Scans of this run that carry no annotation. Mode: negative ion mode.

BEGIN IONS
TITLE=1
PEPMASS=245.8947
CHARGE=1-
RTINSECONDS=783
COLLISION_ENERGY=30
61.987 100
199.901 38
214.883 6
245.895 41
END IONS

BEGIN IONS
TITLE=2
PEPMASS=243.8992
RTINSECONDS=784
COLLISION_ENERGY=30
61.987 100
197.906 43
243.899 41
END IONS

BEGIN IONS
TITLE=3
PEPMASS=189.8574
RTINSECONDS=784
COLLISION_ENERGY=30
61.987 17
143.864 100
161.875 51
189.857 14
END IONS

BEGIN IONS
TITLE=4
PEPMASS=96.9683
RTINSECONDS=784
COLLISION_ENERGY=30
78.958 100
96.968 13
END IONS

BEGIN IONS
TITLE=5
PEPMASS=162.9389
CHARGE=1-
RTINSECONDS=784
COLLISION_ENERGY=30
61.987 100
END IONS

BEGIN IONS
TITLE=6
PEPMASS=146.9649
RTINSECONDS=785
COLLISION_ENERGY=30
61.987 100
END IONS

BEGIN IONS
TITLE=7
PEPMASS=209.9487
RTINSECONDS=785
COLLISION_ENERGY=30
61.987 100
209.949 73
END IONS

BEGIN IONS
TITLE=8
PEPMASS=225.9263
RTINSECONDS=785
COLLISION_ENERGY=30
61.987 100
225.926 60
END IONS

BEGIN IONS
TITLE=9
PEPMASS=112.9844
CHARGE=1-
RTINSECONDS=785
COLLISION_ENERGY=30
68.994 100
90.406 43
102.243 55
END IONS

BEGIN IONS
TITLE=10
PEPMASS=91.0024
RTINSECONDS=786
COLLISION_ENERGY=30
56.393 95
56.606 100
END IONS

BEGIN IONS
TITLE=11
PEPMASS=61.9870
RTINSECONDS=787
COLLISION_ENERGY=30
61.987 100
END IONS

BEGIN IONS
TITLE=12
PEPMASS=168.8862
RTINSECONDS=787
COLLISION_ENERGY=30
61.987 9
122.893 100
END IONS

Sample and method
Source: Arabidopsis thaliana
Instrument: Thermo Q Exactive HF hybrid Orbitrap
Material: plant tissue
Method: HILIC amide, negative mode
Title: Arabidopsis Nit1 knockout metabolomics
